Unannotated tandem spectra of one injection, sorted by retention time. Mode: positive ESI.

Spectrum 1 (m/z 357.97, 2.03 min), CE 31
m/e	137.17	154.14	196.07	339.55	340.22
Relative intensity	426	491	10000	339	1047

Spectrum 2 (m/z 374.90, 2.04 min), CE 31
m/e	157.23	185.09	207.15	235.14	252.89	260.00	271.16	274.51	299.06	300.06	315.92	328.23	329.27	330.92	340.11	346.21	356.06	357.24	358.03	360.63	365.92	366.91
Relative intensity	1290	1351	975	1010	763	420	453	486	985	459	443	441	776	851	4495	509	1371	5166	10000	425	458	536

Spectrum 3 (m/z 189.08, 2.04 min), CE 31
m/e	132.15	143.14	171.01
Relative intensity	2013	10000	5220

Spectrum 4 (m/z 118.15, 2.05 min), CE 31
m/e	72.12
Relative intensity	10000

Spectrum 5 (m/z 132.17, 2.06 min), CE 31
m/e	86.13
Relative intensity	10000

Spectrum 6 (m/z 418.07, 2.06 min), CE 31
m/e	384.23	400.09	406.92
Relative intensity	398	10000	477

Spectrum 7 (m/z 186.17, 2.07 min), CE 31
m/e	95.13	104.09	110.07	111.12	123.18	125.11	126.12	138.34	139.16	140.14	141.08	143.16	149.18	151.14	153.08	154.12	157.14	158.10	167.08	168.28	169.07	170.04
Relative intensity	534	543	6152	923	2394	2532	2269	560	1587	1306	693	1224	798	1119	529	667	1383	992	7236	6445	10000	4036

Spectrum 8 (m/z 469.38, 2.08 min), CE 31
m/e	156.33	157.17	158.26	185.04	186.11	234.93	256.19	337.86	391.29	405.52	419.14	423.29	441.90	448.03	450.23	451.48	453.97	456.21	459.30	461.16
Relative intensity	470	7607	878	10000	1171	767	1256	641	314	340	417	813	652	575	398	1804	1635	461	447	325

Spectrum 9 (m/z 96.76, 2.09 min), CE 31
m/e	55.01	67.27	69.06	79.09	96.46
Relative intensity	2494	1606	8838	10000	429

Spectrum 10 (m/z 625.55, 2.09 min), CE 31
m/e	184.99	256.20	391.13	419.22	485.81	503.49	504.34	532.16	540.20	540.96	557.98	559.29	563.98	572.03	573.11	579.63	601.58	604.66	607.55	608.41	610.02	613.44
Relative intensity	483	784	628	876	333	5410	803	652	1231	542	410	338	10000	1753	367	880	849	480	2441	422	479	572

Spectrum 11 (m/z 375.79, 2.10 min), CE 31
m/e	136.17	156.11	157.15	158.25	185.12	186.11	207.20	208.24	235.09	252.65	256.04	271.41	280.37	320.40	331.00	332.05	334.81	335.71	336.52	358.06	364.87	366.26
Relative intensity	833	1353	10000	727	8447	666	3113	555	5322	1168	559	1165	1665	792	907	1199	685	596	4895	2461	1085	594

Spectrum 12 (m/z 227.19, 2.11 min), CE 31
m/e	100.14	209.21
Relative intensity	411	10000

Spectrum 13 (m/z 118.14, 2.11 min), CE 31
m/e	72.13
Relative intensity	10000

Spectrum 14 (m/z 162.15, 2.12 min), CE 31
m/e	100.19	102.20	105.19	106.21	115.17	116.21	117.04	118.12	119.07	120.21	121.24	129.25	130.05	131.22	132.10	133.05	134.13	135.02	143.06	144.10	145.12	162.06
Relative intensity	1547	1085	1824	802	2544	4414	7534	2474	2673	1157	1382	1431	5684	670	3582	2717	2156	1168	4526	10000	9663	4058

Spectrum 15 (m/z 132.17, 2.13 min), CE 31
m/e	86.18
Relative intensity	10000

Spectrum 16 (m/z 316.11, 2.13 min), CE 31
m/e	270.15	271.11
Relative intensity	10000	1312

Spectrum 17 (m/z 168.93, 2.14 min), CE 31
m/e	107.06	109.12	123.12	136.98	140.22	141.12	150.08	151.09	152.09
Relative intensity	820	493	1429	2546	573	3955	1168	10000	361

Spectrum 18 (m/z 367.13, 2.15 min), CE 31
m/e	229.13	271.18	331.17	349.04
Relative intensity	1228	375	1152	10000

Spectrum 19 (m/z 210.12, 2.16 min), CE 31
m/e	191.18	192.12	193.11
Relative intensity	3403	10000	4675

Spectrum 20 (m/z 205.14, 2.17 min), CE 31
m/e	188.07
Relative intensity	10000

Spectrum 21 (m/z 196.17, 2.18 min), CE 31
m/e	137.08	154.04	179.09
Relative intensity	4473	10000	594

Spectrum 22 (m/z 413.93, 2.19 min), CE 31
m/e	188.09	191.21	192.13	193.16	205.09	209.09	210.09
Relative intensity	3335	604	1677	690	10000	1918	8555

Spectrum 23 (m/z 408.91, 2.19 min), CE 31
m/e	188.14	205.08
Relative intensity	2874	10000

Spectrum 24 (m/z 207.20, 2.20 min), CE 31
m/e	189.06	190.07
Relative intensity	10000	2029

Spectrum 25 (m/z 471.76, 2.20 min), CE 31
m/e	152.10	223.10	224.16
Relative intensity	2971	10000	1094

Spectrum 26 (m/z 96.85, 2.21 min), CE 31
m/e	69.04	79.10
Relative intensity	10000	8784

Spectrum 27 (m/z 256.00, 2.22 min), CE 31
m/e	239.11
Relative intensity	10000

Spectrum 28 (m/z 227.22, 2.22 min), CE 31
m/e	100.21	209.15	210.24
Relative intensity	612	10000	325

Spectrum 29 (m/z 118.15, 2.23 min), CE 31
m/e	72.12
Relative intensity	10000

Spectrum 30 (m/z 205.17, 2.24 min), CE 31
m/e	188.06
Relative intensity	10000

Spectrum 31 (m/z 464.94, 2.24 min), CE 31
m/e	161.14	189.00	286.09	317.29	395.32	395.96	400.16	409.34	438.09	444.12	446.34	453.03	457.19
Relative intensity	471	1149	406	492	493	458	310	541	552	10000	779	3230	346

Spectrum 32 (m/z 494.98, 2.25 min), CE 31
m/e	169.16	215.12	240.76	338.90	394.78	403.85	423.41	430.72	438.31	443.36	452.43	479.04	480.28	481.28
Relative intensity	372	401	2830	1600	605	3157	322	543	459	457	2230	1437	10000	2249

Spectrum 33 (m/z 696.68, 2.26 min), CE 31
m/e	317.20	426.27	428.36	446.32	536.00	544.81	545.59	557.34	572.32	575.38	602.41	603.07	622.07	631.06	640.15	665.58	671.36	674.46	675.25	678.72	679.53	687.60
Relative intensity	2878	1020	1153	1862	2810	6543	4148	1022	1051	1809	2440	1448	3970	7651	5913	1223	1350	3179	2164	5161	1809	10000

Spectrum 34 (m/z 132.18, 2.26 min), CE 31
m/e	86.15
Relative intensity	10000

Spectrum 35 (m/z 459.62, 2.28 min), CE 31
m/e	156.15	157.14	275.25	341.18	358.40	368.08	377.14	393.85	395.25	412.26	413.05	422.28	427.29	437.35	438.42	441.12	443.22	444.46	445.41	446.12	450.01	450.62
Relative intensity	5581	400	408	527	512	3794	1533	509	1117	1410	752	476	1523	361	728	390	4683	386	1155	2915	729	10000

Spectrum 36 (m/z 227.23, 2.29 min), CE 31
m/e	100.20	209.15	210.15
Relative intensity	679	10000	592

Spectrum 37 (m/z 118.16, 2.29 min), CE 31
m/e	72.10
Relative intensity	10000

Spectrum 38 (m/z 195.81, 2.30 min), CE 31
m/e	89.15	151.11	154.06	163.32	163.93	177.10	178.05
Relative intensity	316	424	616	1041	10000	787	649

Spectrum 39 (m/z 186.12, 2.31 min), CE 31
m/e	71.17	95.13	110.10	111.10	113.07	117.08	123.14	126.19	138.21	139.16	140.12	142.99	149.08	150.53	151.21	157.23	158.17	167.07	168.20	169.07	170.02	171.13
Relative intensity	895	834	5977	714	710	1565	2595	891	739	1226	1334	1049	1004	679	831	1783	767	8359	4678	10000	4282	992

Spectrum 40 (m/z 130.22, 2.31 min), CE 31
m/e	57.18	74.13	75.15	130.26
Relative intensity	1589	10000	386	3909

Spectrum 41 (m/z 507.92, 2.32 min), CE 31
m/e	195.19	208.12	225.09	226.10	317.27	394.70	401.92	406.19	415.18	434.84	446.30	447.27	450.85	455.62	464.85	465.96	484.53	485.62	489.89	495.74	496.45
Relative intensity	347	464	4175	538	608	327	795	492	1107	342	1089	369	1573	335	4961	718	10000	885	1415	6763	666

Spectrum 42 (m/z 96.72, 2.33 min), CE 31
m/e	55.17	67.34	68.24	69.18	79.18
Relative intensity	2489	1407	1841	8735	10000

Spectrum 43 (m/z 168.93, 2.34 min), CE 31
m/e	107.16	109.19	123.17	136.97	140.21	141.15	150.33	151.11	152.14
Relative intensity	833	486	1584	2678	564	2717	1528	10000	361

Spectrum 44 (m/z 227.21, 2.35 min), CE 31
m/e	100.12	209.15	210.22
Relative intensity	635	10000	365

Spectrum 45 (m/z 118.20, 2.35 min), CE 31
m/e	72.12
Relative intensity	10000

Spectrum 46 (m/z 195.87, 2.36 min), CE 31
m/e	163.95	177.05	178.06
Relative intensity	10000	403	392

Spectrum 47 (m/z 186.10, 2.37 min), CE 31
m/e	85.14	95.13	110.10	111.18	123.13	126.10	129.13	138.24	139.12	140.17	141.06	143.10	149.15	151.20	153.03	153.98	157.11	158.20	167.10	168.19	169.08	170.10
Relative intensity	502	496	6152	681	1401	945	570	540	1974	1361	819	1027	939	1091	515	483	2346	649	10000	3447	7598	2522

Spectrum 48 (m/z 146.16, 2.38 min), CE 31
m/e	85.10	86.10	99.09	100.11	103.14	118.09	127.04	128.10	129.11
Relative intensity	10000	1550	1343	577	582	366	8691	1700	620

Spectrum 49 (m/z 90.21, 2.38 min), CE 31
m/e	59.11	61.32	62.14	72.12	73.18	90.04
Relative intensity	365	1936	4756	10000	617	487

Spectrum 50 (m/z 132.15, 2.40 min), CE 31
m/e	86.14
Relative intensity	10000

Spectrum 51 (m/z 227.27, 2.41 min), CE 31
m/e	100.15	209.21	210.17
Relative intensity	433	10000	335

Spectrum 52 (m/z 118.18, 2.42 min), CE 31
m/e	72.10
Relative intensity	10000

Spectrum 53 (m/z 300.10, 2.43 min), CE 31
m/e	283.13
Relative intensity	10000

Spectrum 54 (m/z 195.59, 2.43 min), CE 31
m/e	70.22	89.15	133.08	137.11	148.93	150.19	151.11	152.12	153.15	154.16	162.93	163.94	167.14	177.04	178.08	179.14
Relative intensity	530	690	790	470	427	321	1414	364	1218	911	1274	10000	646	2162	1710	382

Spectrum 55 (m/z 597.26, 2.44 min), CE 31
m/e	341.50	394.89	403.79	452.47	460.64	488.02	489.01	493.04	501.95	502.93	521.21	525.87	526.57	527.30	528.05	539.24	543.32	575.24	583.26	584.17
Relative intensity	514	453	674	1746	9180	4341	490	1185	10000	859	354	1971	384	1407	676	471	950	306	861	431

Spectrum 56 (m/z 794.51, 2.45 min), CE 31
m/e	386.26	537.18	575.31	594.30	661.24	681.25	682.22	690.16	691.20	710.63	717.13	718.08	722.76	723.50	732.56	757.48	768.06	779.20	780.08	782.06	782.78	783.73
Relative intensity	724	1653	969	1549	1411	3931	817	10000	2188	1437	5400	3176	2179	2686	1792	920	936	1993	825	2581	2939	797

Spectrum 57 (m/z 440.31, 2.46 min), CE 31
m/e	135.12	152.10	194.19	223.13	224.12
Relative intensity	396	3462	300	10000	1236

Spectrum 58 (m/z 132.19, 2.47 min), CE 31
m/e	86.22
Relative intensity	10000

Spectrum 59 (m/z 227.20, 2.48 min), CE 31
m/e	100.23	209.15	210.29
Relative intensity	638	10000	329

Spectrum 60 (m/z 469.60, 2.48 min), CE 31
m/e	161.14	189.03	286.18	317.19	402.47	416.44	442.98	446.35	448.91	457.60
Relative intensity	493	1108	435	334	777	531	584	538	10000	3264

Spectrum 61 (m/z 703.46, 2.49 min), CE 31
m/e	317.25	426.27	428.43	446.35	543.06	552.03	557.34	572.30	575.29	609.60	620.22	629.05	637.98	647.14	653.13	672.73	681.60	685.63	686.49	688.54	694.61	695.47
Relative intensity	1803	1100	1171	1962	3408	10000	1543	1293	2114	3242	1211	4351	5664	4255	1354	2083	1270	5991	1342	1630	9854	1050

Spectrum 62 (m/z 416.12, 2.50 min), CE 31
m/e	343.11	399.01
Relative intensity	403	10000

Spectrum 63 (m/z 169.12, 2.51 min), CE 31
m/e	151.08
Relative intensity	10000

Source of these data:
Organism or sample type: Rattus norvegicus
MS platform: Thermo Q Exactive Orbitrap
Method: positive mode, reversed phase C18-PFP
Material: brain tissue
Run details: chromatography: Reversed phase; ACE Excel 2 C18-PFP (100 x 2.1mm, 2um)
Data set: Cocaine administration and withdrawal
